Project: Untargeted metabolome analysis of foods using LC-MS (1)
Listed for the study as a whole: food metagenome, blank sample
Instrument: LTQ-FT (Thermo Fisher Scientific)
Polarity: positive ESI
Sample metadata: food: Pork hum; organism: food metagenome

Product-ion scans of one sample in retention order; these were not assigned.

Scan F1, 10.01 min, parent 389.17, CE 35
data = [(305.1886,55),(335.1457,52),(353.1634,61),(371.1508,100)]

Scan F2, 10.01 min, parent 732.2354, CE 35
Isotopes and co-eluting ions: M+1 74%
data = [(418.3179,10),(450.4197,19),(484.5823,5),(506.1135,100)]

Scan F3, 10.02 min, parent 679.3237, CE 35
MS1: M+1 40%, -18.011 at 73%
data = [(283.5001,20),(490.4112,100),(551.2250,68)]

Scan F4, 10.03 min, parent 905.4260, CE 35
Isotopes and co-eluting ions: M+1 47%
data = [(244.0534,100),(382.1298,33)]

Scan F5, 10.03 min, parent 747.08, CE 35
data = [(521.1586,59),(577.7105,13),(583.2024,7),(734.1212,100)]

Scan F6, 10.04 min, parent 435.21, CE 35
data = [(209.0851,9),(210.0972,4),(227.0786,29),(298.3048,10),(388.3543,97),(400.2036,100),(417.2662,38),(418.2405,37)]

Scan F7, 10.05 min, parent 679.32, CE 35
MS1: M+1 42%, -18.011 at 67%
data = [(382.7729,41),(435.1080,34),(453.2261,86),(551.3058,50),(661.1686,100)]

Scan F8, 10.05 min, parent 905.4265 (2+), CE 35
data = [(750.4191,24),(890.5547,25),(1351.8461,41),(1655.8250,39),(1751.5758,83),(1774.8629,22),(1779.0509,63),(1789.7291,100),(1791.1658,88),(1801.7618,27)]

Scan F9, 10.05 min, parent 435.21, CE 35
data = [(209.1560,11),(210.1785,13),(227.0840,33),(280.1536,5),(298.1844,14),(388.2489,90),(400.3296,100),(417.2842,32),(418.4255,39)]

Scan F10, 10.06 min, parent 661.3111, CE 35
data = [(316.4084,14),(435.3951,100)]

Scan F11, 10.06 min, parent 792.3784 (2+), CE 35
data = [(775.3995,76),(1562.3876,100)]

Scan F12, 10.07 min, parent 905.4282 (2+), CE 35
data = [(1645.9315,100),(1654.3269,12),(1671.7688,39),(1708.5974,10),(1762.4950,13),(1766.3741,25),(1778.1243,14),(1784.7976,33),(1794.8888,9),(1806.2600,10)]

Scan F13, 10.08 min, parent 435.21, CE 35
data = [(209.1196,5),(210.1416,7),(227.1448,29),(280.2366,9),(388.3044,66),(400.2600,100),(417.2557,24),(418.3252,27)]

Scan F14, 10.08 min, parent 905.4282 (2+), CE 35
data = [(762.8923,12),(1528.3009,20),(1670.7697,10),(1697.9412,10),(1709.0123,100),(1734.9031,9),(1738.3093,9),(1754.0184,23),(1755.7067,32),(1803.2288,53)]

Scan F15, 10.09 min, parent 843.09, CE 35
data = [(609.3876,96),(740.3239,100),(798.1479,54)]

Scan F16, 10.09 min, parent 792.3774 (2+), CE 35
data = [(389.7826,19),(403.8948,48),(522.3199,26),(533.4638,35),(558.0585,99),(566.0279,33),(774.5429,100),(1089.8972,38),(1437.2999,84),(1558.9255,39)]

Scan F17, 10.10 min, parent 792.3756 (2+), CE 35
data = [(477.0036,12),(548.9969,100),(566.3192,43),(704.2425,8),(774.3301,42),(1104.9753,19),(1360.6346,19),(1471.6422,36),(1562.7147,12),(1573.6256,9)]

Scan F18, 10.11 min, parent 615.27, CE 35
data = [(276.2659,19),(389.0513,100),(487.1521,29),(508.5411,62),(513.4608,63),(596.4725,86)]

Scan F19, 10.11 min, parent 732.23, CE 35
data = [(219.9577,5),(418.2803,5),(506.1563,100)]

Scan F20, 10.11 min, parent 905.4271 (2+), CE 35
data = [(579.2832,21),(888.7892,23),(1686.2683,20),(1710.4611,34),(1732.6412,30),(1754.7313,25),(1755.5145,100),(1767.0676,31),(1778.0593,34),(1806.8518,30)]

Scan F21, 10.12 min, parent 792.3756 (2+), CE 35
data = [(504.4196,37),(566.2785,100),(583.9051,31),(703.3710,68),(774.3343,18),(1460.2960,16),(1465.1412,11),(1556.4525,55),(1582.2190,59)]

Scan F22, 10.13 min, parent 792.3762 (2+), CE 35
data = [(1444.5775,44),(1465.9414,100)]

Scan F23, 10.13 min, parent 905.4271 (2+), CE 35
data = [(1592.3137,76),(1621.5717,20),(1693.4646,19),(1751.8167,70),(1756.6780,32),(1758.1461,18),(1764.8684,22),(1765.5251,22),(1782.3297,78),(1801.7638,100)]

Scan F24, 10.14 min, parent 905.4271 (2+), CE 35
data = [(575.9954,26),(702.6646,71),(855.0901,66),(1647.9017,12),(1709.2576,99),(1718.8246,20),(1738.7955,16),(1786.7120,100),(1804.4479,38),(1808.7496,63)]

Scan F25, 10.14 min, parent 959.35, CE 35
data = [(400.6502,56),(867.0038,100)]

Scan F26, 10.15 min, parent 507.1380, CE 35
data = [(262.9832,8),(280.9550,8),(390.1342,30),(418.1446,14),(419.2671,71),(436.2100,23),(445.3088,20),(463.2069,100),(489.1894,34),(490.1813,20)]

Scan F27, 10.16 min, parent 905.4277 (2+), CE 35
data = [(1503.7255,32),(1509.6249,26),(1540.8898,13),(1745.9857,12),(1768.4044,26),(1774.3499,29),(1788.3806,15),(1797.0442,100),(1804.1254,16),(1811.1112,39)]

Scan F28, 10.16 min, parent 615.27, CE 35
data = [(353.0548,8),(372.2024,4),(389.1921,100),(407.4909,7),(439.2820,8),(487.2457,8),(500.4722,15),(596.4815,32),(606.2172,22)]

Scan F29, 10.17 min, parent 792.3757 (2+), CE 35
data = [(1509.3341,57),(1541.2039,100),(1573.5524,57)]

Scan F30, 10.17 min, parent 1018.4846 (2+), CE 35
data = [(1928.2831,12),(1942.2621,6),(1956.0272,19),(1965.4139,21),(1970.0144,26),(1973.3324,5),(1980.4894,17),(1992.4442,18),(1993.8983,10),(1997.7673,100)]

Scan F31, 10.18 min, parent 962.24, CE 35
data = [(445.2661,100)]

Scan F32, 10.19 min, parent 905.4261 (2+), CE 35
data = [(1521.4794,9),(1648.9982,4),(1763.9061,100),(1784.2592,47),(1803.6500,6),(1807.9235,4),(1809.2982,6),(1810.8512,7)]

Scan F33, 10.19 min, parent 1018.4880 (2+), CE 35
data = [(1875.3551,44),(1900.5939,39),(1925.7444,27),(1947.7444,53),(1964.9235,25),(1966.5178,27),(1992.0916,33),(1996.5961,100),(1997.4318,39),(1998.1326,79)]

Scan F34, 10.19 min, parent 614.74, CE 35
data = [(357.2814,61),(388.1888,89),(509.4471,13),(556.0579,100),(562.2405,46),(568.1202,78)]

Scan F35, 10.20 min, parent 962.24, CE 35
data = [(502.1470,100)]

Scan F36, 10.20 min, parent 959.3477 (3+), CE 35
data = [(1885.1302,40),(1889.3171,100),(1943.0530,61),(1961.7277,47),(1966.5836,40),(1967.6805,43),(1974.4769,55),(1979.4816,99),(1982.8036,79),(1988.3279,57)]

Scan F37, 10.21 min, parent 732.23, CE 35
data = [(462.0877,5),(505.5546,12),(506.2010,100)]

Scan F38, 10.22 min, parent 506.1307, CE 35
data = [(280.8933,15),(369.9130,10),(390.2110,23),(418.1461,14),(419.2165,100),(436.1830,20),(445.2481,13),(463.1725,97),(489.1141,38),(490.2254,15)]

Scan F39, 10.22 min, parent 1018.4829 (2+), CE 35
data = [(1876.8280,21),(1900.5349,11),(1918.7999,13),(1919.5028,11),(1944.9186,11),(1954.8629,21),(1966.1783,23),(1989.0437,100),(1990.4257,19),(1993.1078,32)]

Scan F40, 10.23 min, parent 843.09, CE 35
data = [(250.6200,100),(389.3608,92),(671.1860,23),(823.7021,55)]

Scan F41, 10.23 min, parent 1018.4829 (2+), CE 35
data = [(1941.7172,100),(1970.0857,91),(1971.4862,44),(1974.5114,69),(1976.5345,81),(1982.7821,58),(1984.5994,43),(1992.4352,55),(1997.4202,56),(1998.6301,44)]

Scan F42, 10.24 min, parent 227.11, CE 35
data = [(109.8810,6),(137.9589,9),(156.0641,8),(180.0293,13),(209.0840,34),(210.0690,100)]

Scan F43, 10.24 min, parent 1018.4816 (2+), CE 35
data = [(1871.9772,39),(1949.0208,75),(1950.7667,35),(1976.2218,100),(1983.3420,42),(1985.0934,23),(1993.5471,30),(1994.7032,35),(1998.1809,28),(1999.8134,32)]

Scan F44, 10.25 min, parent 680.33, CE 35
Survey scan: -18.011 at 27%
data = [(226.9942,50),(276.9913,34),(514.4368,100),(551.3185,24),(560.5089,90)]

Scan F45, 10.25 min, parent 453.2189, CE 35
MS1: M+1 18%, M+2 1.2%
data = [(211.1728,32),(227.2023,62),(228.1491,100),(229.1734,64),(446.2665,10)]

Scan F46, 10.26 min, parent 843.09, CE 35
data = [(377.8248,22),(394.3309,18),(662.2355,56),(753.5472,42),(762.3665,100)]

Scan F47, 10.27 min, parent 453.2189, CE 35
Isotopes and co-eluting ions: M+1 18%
data = [(210.0965,9),(227.0452,100)]

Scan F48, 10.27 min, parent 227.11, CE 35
data = [(137.9208,9),(156.0905,5),(180.0286,11),(209.0101,29),(210.0959,100)]

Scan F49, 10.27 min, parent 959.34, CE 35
data = [(677.1474,100),(714.9360,61),(732.2131,53),(837.1453,49)]

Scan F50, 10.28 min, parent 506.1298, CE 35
data = [(280.9436,13),(390.2944,19),(417.1935,10),(418.1558,20),(419.2165,87),(436.2295,17),(445.2001,21),(462.2414,22),(463.2553,100),(489.1328,27)]

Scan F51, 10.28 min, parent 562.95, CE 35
data = [(149.0631,46),(267.9862,32),(457.4580,22),(505.2263,59),(516.2907,100),(533.2433,90),(540.0457,26),(543.7935,63),(545.2982,79),(546.3616,47)]

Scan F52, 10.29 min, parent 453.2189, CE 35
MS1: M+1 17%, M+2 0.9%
data = [(210.0667,9),(227.0746,100)]

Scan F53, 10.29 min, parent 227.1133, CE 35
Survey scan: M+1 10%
data = [(109.9590,6),(137.8860,7),(156.0794,8),(179.9729,11),(209.0996,33),(210.0715,100)]

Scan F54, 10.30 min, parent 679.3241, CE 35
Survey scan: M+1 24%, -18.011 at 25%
data = [(513.5268,14),(529.7855,32),(567.2858,69),(634.4215,52),(644.3578,95),(662.3065,100)]

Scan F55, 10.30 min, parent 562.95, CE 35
data = [(337.3338,12),(363.1402,42),(453.3797,100),(545.6174,19)]

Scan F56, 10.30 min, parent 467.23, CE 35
data = [(227.0252,69),(241.2258,28),(312.3049,24),(378.4660,10),(392.3794,15),(420.5121,34),(426.0399,16),(449.1320,32),(450.4367,100),(458.1637,23)]

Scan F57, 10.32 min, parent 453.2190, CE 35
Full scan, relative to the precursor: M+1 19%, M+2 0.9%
data = [(210.1291,10),(227.0706,100)]

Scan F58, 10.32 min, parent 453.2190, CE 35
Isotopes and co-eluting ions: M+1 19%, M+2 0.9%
data = [(209.9458,9),(211.1340,4),(227.1100,100),(228.1961,50)]

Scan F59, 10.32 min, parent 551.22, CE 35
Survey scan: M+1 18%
data = [(305.1770,58),(325.0366,6),(335.2701,77),(452.7241,5),(515.2084,100),(533.2415,75)]

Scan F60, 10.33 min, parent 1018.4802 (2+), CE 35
data = [(1780.9050,26),(1916.0037,39),(1944.1082,32),(1948.7054,46),(1949.8816,100),(1960.5560,34),(1976.4456,27),(1979.7522,39),(1990.9825,30),(1991.6549,54)]

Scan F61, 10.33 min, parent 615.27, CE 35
data = [(389.2526,100),(541.4684,8),(579.3752,7),(596.7162,9)]

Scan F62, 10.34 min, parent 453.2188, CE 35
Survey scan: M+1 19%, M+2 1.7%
data = [(210.0343,13),(210.9416,4),(227.0742,100),(228.2571,22),(410.1138,6)]

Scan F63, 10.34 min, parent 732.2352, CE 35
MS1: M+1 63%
data = [(463.0910,10),(506.0851,68),(507.1892,100)]

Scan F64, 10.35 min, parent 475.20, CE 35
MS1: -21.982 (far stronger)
data = [(249.1550,100)]

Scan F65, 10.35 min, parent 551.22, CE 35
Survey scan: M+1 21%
data = [(227.1310,8),(305.1288,86),(325.1525,7),(335.1829,88),(353.1654,5),(497.2546,8),(515.2065,100),(533.2413,100)]

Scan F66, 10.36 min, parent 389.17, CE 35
data = [(305.1262,41),(335.1894,46),(353.2635,52),(371.2267,100)]

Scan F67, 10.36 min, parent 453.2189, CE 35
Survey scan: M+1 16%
data = [(210.0474,8),(211.1422,7),(227.1039,100),(228.1242,79)]

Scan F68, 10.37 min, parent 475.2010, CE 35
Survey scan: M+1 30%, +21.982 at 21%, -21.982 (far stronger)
data = [(249.1888,100)]

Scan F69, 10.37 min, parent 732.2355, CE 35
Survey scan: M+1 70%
data = [(462.2011,9),(463.2027,23),(506.0761,93),(507.1727,100),(571.0181,10)]

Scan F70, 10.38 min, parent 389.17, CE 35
data = [(227.1918,5),(305.1647,59),(335.2155,53),(353.0845,60),(371.1910,100)]

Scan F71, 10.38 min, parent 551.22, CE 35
data = [(227.0606,8),(305.2104,55),(325.1779,7),(335.2584,71),(497.2169,4),(515.2558,100),(533.2415,90)]

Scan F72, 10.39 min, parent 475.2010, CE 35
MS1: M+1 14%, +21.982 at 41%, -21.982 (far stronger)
data = [(249.0731,100)]

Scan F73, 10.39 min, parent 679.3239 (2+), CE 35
data = [(510.2775,100),(511.3754,50),(519.3047,14),(529.9503,11),(589.2852,7),(590.6566,7),(655.7291,7),(661.2598,8),(837.2075,20),(838.3061,34)]

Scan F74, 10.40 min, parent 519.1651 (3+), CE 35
data = [(253.0429,8),(271.0838,100),(501.1641,5)]

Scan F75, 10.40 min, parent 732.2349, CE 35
data = [(418.1571,4),(462.1409,9),(463.0966,5),(506.0105,82),(507.1198,100),(519.2697,6)]

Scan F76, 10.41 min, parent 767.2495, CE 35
data = [(519.2075,100)]

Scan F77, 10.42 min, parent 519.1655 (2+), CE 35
data = [(253.1353,7),(271.0678,100)]

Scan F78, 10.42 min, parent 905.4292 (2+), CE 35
data = [(735.1891,15),(835.2803,16),(837.2406,15),(859.5142,10),(1075.0786,19),(1691.6892,71),(1767.5691,100),(1785.1931,32),(1790.7804,95),(1804.4113,12)]

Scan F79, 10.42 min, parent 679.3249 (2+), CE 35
data = [(511.2755,37),(532.4222,46),(656.3291,84),(661.4723,72),(836.1553,66),(837.1994,100),(838.1848,82),(839.0550,40),(917.9177,39),(1087.2217,57)]

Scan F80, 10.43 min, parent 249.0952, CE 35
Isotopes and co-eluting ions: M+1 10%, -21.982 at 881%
data = [(111.8719,100),(160.0326,20),(178.0042,17),(230.9195,4),(232.1042,78)]

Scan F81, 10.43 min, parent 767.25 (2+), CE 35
data = [(519.2316,100),(1015.2990,22)]

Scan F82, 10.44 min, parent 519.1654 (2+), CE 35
data = [(253.0754,8),(271.1075,100)]

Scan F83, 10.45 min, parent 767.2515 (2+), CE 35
data = [(519.2440,100),(1015.3364,25)]

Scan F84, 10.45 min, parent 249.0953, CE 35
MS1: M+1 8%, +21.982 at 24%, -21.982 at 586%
data = [(111.9024,100),(159.9650,20),(178.0780,21),(231.0540,5),(232.0339,92)]

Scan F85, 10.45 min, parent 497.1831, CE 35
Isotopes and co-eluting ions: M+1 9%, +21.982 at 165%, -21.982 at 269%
data = [(271.0551,100)]

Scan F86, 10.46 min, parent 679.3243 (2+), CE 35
data = [(510.2855,35),(519.2159,46),(520.2545,41),(543.0452,100),(610.9476,44),(632.8488,21),(835.9440,23),(837.1318,30),(838.2723,70),(839.1273,21)]

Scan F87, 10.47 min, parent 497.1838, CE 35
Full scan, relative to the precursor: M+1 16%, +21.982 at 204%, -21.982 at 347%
data = [(271.1054,100)]

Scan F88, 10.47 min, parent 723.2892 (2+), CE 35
data = [(519.3292,26),(587.1845,100),(655.0130,78),(677.0573,93),(699.9445,4),(926.4191,8)]

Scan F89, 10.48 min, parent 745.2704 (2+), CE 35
data = [(481.3971,17),(496.2975,27),(519.3034,45),(586.9415,25),(647.9730,28),(699.2089,44),(722.1284,100),(835.2572,19),(902.9832,35),(971.0144,43)]

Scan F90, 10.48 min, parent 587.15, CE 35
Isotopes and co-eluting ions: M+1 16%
data = [(519.3486,100)]

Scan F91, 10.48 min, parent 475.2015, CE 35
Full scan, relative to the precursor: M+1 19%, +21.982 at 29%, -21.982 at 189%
data = [(249.0858,100),(250.1676,87),(340.1388,17),(407.9770,7),(433.2346,6)]

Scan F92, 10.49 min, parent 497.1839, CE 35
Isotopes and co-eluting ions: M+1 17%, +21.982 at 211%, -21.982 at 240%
data = [(271.0545,100)]

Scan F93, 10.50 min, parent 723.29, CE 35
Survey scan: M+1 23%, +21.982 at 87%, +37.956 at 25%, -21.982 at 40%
data = [(519.2457,18),(587.1890,100),(654.9973,60),(677.1490,86),(699.8653,6)]

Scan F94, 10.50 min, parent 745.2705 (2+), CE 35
data = [(496.2255,90),(497.4886,33),(519.1327,25),(520.3065,30),(577.2543,49),(648.6818,33),(672.9615,25),(677.2341,60),(699.2158,100),(892.3000,32)]

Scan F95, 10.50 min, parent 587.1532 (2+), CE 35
data = [(519.2335,100),(655.0141,18)]

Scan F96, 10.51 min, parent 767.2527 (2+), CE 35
data = [(519.2386,100),(520.3167,12),(1015.2881,34),(1016.3581,7)]

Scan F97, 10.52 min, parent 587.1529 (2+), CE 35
data = [(519.2649,100),(655.0006,19)]

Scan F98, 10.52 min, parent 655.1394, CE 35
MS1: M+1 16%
data = [(519.2345,100),(587.1031,42),(609.2343,12)]

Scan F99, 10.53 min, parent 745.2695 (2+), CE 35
data = [(576.5022,11),(699.4438,24),(712.5878,16),(722.1121,100),(834.8881,22),(857.4540,11),(902.9438,25),(925.0709,14),(936.4285,14),(971.1733,13)]

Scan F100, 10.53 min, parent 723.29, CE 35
data = [(519.2188,19),(587.1083,100),(655.0987,71),(677.0607,88),(699.8336,5)]
